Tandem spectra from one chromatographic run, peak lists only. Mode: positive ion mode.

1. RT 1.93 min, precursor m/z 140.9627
strong (>30%): 134.998
medium (5-30%): 96.997 137.034 138.034 125.072 81.047 135.945 122.953 98.981 83.050 113.968 119.020 95.087 74.952

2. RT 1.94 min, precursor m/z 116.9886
strong (>30%): 116.988 98.977
medium (5-30%): 89.081 111.045 93.040 115.054 108.960 93.956

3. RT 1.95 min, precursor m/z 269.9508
strong (>30%): 203.942 204.950 228.947
medium (5-30%): 186.933 269.951 245.950 150.970 227.941 126.941 222.957 107.092 251.967 206.947 108.959 168.927 168.979 188.921 221.944

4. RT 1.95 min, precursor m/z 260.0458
strong (>30%): 153.009 98.976 134.998 116.990
medium (5-30%): 195.020 170.979 150.968 174.989 121.971 240.997 171.026 148.971 216.993 157.981 159.003 133.101 86.094 134.835

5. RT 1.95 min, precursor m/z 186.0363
strong (>30%): 139.019 181.032 163.021 84.963 153.012
medium (5-30%): 116.990 97.010 134.997 102.975 121.009 162.961 138.028 98.978 142.983 143.926 137.043 157.029 81.070

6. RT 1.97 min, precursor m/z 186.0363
strong (>30%): 181.031 139.021 163.020 116.988
medium (5-30%): 84.963 153.008 121.011 97.009 123.013 174.986 134.998 102.976 141.018 118.969 125.939 95.956 98.976 140.955

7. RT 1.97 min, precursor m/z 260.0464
strong (>30%): 153.010 134.998 116.988
medium (5-30%): 98.977 174.990 216.998 195.022 84.960 198.990 154.013 237.947 176.028 120.090 175.987 150.970 159.002 199.073
weak (<5%): 165.986

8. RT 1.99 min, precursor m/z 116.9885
strong (>30%): 98.978 116.988
medium (5-30%): 115.056 94.992 98.010 92.988 89.966

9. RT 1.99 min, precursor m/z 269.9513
strong (>30%): 204.949 203.938 228.948 186.936
medium (5-30%): 227.938 222.957 168.930 246.951 205.939 150.974 226.950 213.136 168.982 132.959 172.952 219.026 185.977 188.925

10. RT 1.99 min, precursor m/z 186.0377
strong (>30%): 139.022 181.030 163.020 134.999 98.979 97.009 116.987 121.010
medium (5-30%): 84.962 153.009 119.027 162.961 137.037 167.964 82.947 112.046 141.020 155.053

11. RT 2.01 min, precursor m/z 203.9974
strong (>30%): 121.968 181.031 139.021
medium (5-30%): 123.966 153.009 135.002 137.038 158.965 98.977 116.986 163.021 131.966 181.982
weak (<5%): 97.011 119.977 78.954 133.962 144.983

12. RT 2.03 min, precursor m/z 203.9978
strong (>30%): 121.969
medium (5-30%): 139.020 181.031 123.968 153.009 116.990 78.954 158.965 121.009 98.980 163.023 97.009 134.999 163.971 131.963 137.038
weak (<5%): 122.974 120.965

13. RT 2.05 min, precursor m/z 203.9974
strong (>30%): 121.969 181.030
medium (5-30%): 139.021 123.967 153.009 121.011 134.999 137.030 181.981 98.980 116.988 84.963 131.966 163.020
weak (<5%): 132.966 122.972 158.965 119.985

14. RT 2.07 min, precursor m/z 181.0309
strong (>30%): 139.021 181.032 121.969
medium (5-30%): 163.023 119.032 138.995 158.964 176.974 121.015 131.975 114.975 138.030 119.979 132.964 152.955 79.060 160.964 74.940

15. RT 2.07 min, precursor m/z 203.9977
strong (>30%): 121.968
medium (5-30%): 181.031 123.967 163.022 153.011 139.020 116.987 122.971 144.985 137.038 176.975 78.952
weak (<5%): 150.970 96.963 181.983 134.997 158.966 98.980

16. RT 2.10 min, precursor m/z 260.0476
strong (>30%): 153.008 134.999 98.978 116.988
medium (5-30%): 150.970 195.023 118.972 74.976 177.010 151.972 169.980 174.986 198.989 152.973 108.961 136.004 100.079 114.958

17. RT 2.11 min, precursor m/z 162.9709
strong (>30%): 139.021
medium (5-30%): 121.012 97.011 121.969 158.964 134.998 84.963 119.030 138.036 153.009 99.004 116.989
weak (<5%): 137.032 122.943 81.945 117.019 157.033 119.978

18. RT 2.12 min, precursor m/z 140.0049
strong (>30%): 134.998 115.009
medium (5-30%): 96.998 116.986 91.059 97.069 136.000 98.979
weak (<5%): 106.959 136.880

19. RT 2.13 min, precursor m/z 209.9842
strong (>30%): 150.972 168.982
medium (5-30%): 204.950 108.961 132.962 209.986 105.037 203.941 90.950 82.950 186.947 191.996 162.961 131.947 88.956 105.074 123.977 181.984

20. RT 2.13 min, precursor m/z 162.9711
strong (>30%): 139.021 97.011
medium (5-30%): 84.963 121.009 121.968 134.999 157.030 102.973 138.993 120.980 138.037 137.039 153.011 140.027
weak (<5%): 157.004 98.976 78.997 103.002

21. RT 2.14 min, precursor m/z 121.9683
strong (>30%): 121.968 80.051
medium (5-30%): 100.956 115.993 96.997 97.010 98.950 80.952

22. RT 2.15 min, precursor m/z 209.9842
strong (>30%): 150.970 168.982 108.959 132.962 90.950
medium (5-30%): 209.987 203.936 204.946 133.960 109.963 162.966 151.974 160.959 180.973 125.094 167.993 91.057 95.087

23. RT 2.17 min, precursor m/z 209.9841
strong (>30%): 150.971 90.951 168.981 108.958 105.039 209.983 203.940
medium (5-30%): 88.970 186.939 79.059 162.955 191.969 126.970 123.083 142.961 116.988 192.979 91.050

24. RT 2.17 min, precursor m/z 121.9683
strong (>30%): 80.053 121.968
medium (5-30%): 96.044 97.009 79.025 80.942 95.060 105.049 91.056 97.064
weak (<5%): 98.950

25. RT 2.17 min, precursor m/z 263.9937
strong (>30%): 150.969 167.973 90.951 181.032 108.962 193.991 139.024
medium (5-30%): 135.000 132.959 153.012 149.964 116.987 222.024 122.945 222.978 205.972 239.944 165.065

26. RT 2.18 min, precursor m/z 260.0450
strong (>30%): 153.009 134.998 116.988 98.979
medium (5-30%): 174.986 177.008 195.019 154.967 240.997 171.019 150.968 195.995 136.008 168.988 175.983 132.965 128.063 219.002

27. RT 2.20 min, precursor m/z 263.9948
strong (>30%): 181.032 108.961 135.001 90.950 150.974 153.009 175.976
medium (5-30%): 126.972 139.023 163.026 137.041 219.949 151.977 254.916 150.942 165.970 178.014 252.900

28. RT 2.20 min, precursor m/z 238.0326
strong (>30%): 153.009 134.999 98.978
medium (5-30%): 152.970 116.989 174.991 191.010 172.979 121.014 173.998 99.050 133.066 125.968 170.983 84.090 88.114 173.024 172.958

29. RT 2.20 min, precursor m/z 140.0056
strong (>30%): 134.999 98.976 116.988
medium (5-30%): 115.008 79.057 91.058 121.020 128.928 97.000 135.959
weak (<5%): 117.951 108.959

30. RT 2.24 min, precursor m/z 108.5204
strong (>30%): 96.012 87.007
medium (5-30%): 105.014 104.025 78.019 106.017 81.070 93.009 86.915 86.008 90.950 87.090 86.977 80.050 86.951

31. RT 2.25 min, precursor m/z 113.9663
strong (>30%): 90.950 108.961
medium (5-30%): 108.012 83.062 106.939 113.965
weak (<5%): 106.982 92.950 100.946 89.952 78.983

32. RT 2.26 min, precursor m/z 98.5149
strong (>30%): 96.012 90.950 87.005
medium (5-30%): 95.016 96.040 86.010
weak (<5%): 91.019

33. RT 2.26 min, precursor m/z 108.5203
strong (>30%): 96.011 95.015 87.008
medium (5-30%): 105.016 106.017 90.951 86.009 88.006 99.036 90.906
weak (<5%): 95.059

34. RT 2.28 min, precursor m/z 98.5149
strong (>30%): 96.013 90.951
medium (5-30%): 97.011 88.955 93.011 87.007 95.015 86.009 95.878

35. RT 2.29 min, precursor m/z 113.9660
strong (>30%): 90.950 108.961
medium (5-30%): 100.943
weak (<5%): 113.966 96.053 107.956 99.008 100.009 99.127 108.018

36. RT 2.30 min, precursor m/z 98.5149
strong (>30%): 96.012 90.952 87.008
medium (5-30%): 93.013 97.011 94.010 91.951 84.003 92.952 89.953
weak (<5%): 95.011

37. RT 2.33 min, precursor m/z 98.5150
strong (>30%): 96.013 90.950 87.008
medium (5-30%): 97.014 88.955 74.943 93.008 90.060 84.006 81.939 86.961

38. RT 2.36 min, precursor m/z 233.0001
strong (>30%): 150.970 79.025 90.951
medium (5-30%): 132.961 79.057 167.974 152.976 113.029 135.043 187.000 223.953 113.083 231.087 93.076 115.009 116.066 119.094 153.070

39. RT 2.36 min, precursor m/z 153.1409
strong (>30%): 153.142
medium (5-30%): 108.960 95.064 125.108 90.950 93.037 106.968 96.082 149.976 148.978
weak (<5%): 91.057 102.938 131.001 104.985 106.078 82.948 118.981 120.960

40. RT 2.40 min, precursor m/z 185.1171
strong (>30%): 185.117 139.021 97.011 181.032
medium (5-30%): 116.981 163.025 113.033 137.041 121.013 100.959 150.963 157.030 134.997 127.964 131.001 105.047 167.116 173.096

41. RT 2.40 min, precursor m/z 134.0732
strong (>30%): 134.074
medium (5-30%): 95.052 79.056 108.957 105.046 77.040 81.038 106.068 106.047 96.052 74.941 125.052 129.949 107.054 109.941 100.030 108.080 88.970

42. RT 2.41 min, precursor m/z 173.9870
strong (>30%): 150.971 90.907 132.960 90.952 108.958 169.949
medium (5-30%): 106.980 92.902 167.970 167.954 111.031 126.921 131.929 76.938 110.925 163.031 108.915 127.993

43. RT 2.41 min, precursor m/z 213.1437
strong (>30%): 129.051 113.020 150.969
medium (5-30%): 145.046 213.143 131.031 90.950 168.982 108.962 195.134 95.018 132.961 130.049 111.040 179.098
weak (<5%): 88.972 125.960 139.021

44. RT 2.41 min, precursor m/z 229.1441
strong (>30%): 229.145
medium (5-30%): 95.013 140.984 138.042 203.057 180.959 117.073 157.037 119.057 128.062 204.941 111.008 194.159 120.981 162.065 164.986 126.969 215.066

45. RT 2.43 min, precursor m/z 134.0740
strong (>30%): 134.074 79.057 105.047
medium (5-30%): 95.052 123.970 106.069 90.950 92.952 93.026 93.073 84.927 93.063 94.065 91.053 118.049 88.969
weak (<5%): 77.040 108.956

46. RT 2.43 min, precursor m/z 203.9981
strong (>30%): 121.968 158.965
medium (5-30%): 176.976 181.977 119.980 140.954 146.980 151.013 116.973 96.966 179.066 123.969 78.957 163.975 122.971 122.943 113.030 105.937

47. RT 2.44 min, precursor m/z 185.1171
strong (>30%): 185.117
medium (5-30%): 139.021 181.034 134.969 97.007 141.018 162.959 79.060 118.966 80.951 81.074 160.963 99.012 148.968 157.031
weak (<5%): 152.094 137.037 152.994

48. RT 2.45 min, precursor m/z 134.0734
strong (>30%): 134.075 123.966 79.058 105.047 106.068 100.941
medium (5-30%): 95.053 92.900 109.070 76.935 123.041 78.036 91.009 106.054 126.970 118.948 92.949 93.038

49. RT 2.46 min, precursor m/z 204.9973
strong (>30%): 158.965 121.969 123.967
medium (5-30%): 119.981 176.977 160.962 78.955 96.963 98.953 157.982 181.980 98.039 91.059 111.063 133.052 163.968 122.943 80.951

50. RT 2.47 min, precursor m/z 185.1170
strong (>30%): 185.116 139.023 81.073
medium (5-30%): 138.997 97.031 79.024 116.991 84.962 163.019 167.968 125.012 112.011 95.019 109.078 77.044 118.069 146.987 180.973

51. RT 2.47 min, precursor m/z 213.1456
strong (>30%): 150.971 168.983 129.050 90.948 145.044
medium (5-30%): 79.023 132.960 191.977 111.013 108.959 113.022 96.031 97.106 102.975 125.064 195.132 185.051 87.963

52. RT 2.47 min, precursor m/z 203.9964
strong (>30%): 121.968 158.965 78.955 95.021
medium (5-30%): 181.979 123.968 79.056 113.027 95.089 91.058 163.976 131.962 119.981 161.079 185.101 104.024 105.955 172.979

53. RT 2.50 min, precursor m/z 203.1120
strong (>30%): 121.970 158.967 181.978 79.025 95.019
medium (5-30%): 176.975 134.974 90.952 108.960 168.989 124.998 144.985 153.007 163.004 79.058 109.061 80.945 174.974

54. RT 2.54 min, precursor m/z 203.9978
strong (>30%): 121.969
medium (5-30%): 123.964 78.954 158.965 95.017 176.974 79.024 81.075 162.968 119.981 113.033 77.006 131.091 155.984 181.984 132.958 194.991 120.030

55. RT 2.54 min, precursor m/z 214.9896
strong (>30%): 150.971 168.982 79.023
medium (5-30%): 132.963 108.961 126.971 88.972 202.969 173.965 186.994 184.959 90.906 117.075 106.981 191.145 97.040 135.043 131.961

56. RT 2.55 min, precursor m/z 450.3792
strong (>30%): 448.292 447.294 86.101 81.071 180.096 190.968 310.146 197.027 97.105 215.060 295.291 149.029 151.109 387.213 129.106 157.093 135.049 95.089

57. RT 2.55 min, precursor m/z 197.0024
strong (>30%): 150.971 168.981 173.988
medium (5-30%): 132.962 90.950 108.959 167.985 148.979 129.996 95.088 107.088 106.981 149.973 131.961 88.972 116.973 130.969 143.073

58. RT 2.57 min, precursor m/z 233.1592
strong (>30%): 79.024 173.136 97.034
medium (5-30%): 233.159 95.020 121.036 141.075 81.025 202.971 77.040 96.026 209.164 131.094 154.000 76.026 150.970 167.952 191.142

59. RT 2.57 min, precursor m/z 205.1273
strong (>30%): 121.968 79.025 205.128 80.950 123.967 181.982
medium (5-30%): 78.955 119.982 93.040 113.026 140.957 163.119 121.034 176.973 189.043 158.960 141.016 122.075

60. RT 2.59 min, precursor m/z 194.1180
strong (>30%): 135.047 107.053 81.072
medium (5-30%): 148.972 90.950 149.970 95.051 189.048 125.088 117.069 81.060 154.969 133.981 166.124 169.988 74.954 136.992 172.976

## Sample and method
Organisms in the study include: Mus musculus, Leishmania major
Mass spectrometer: maXis
Preparation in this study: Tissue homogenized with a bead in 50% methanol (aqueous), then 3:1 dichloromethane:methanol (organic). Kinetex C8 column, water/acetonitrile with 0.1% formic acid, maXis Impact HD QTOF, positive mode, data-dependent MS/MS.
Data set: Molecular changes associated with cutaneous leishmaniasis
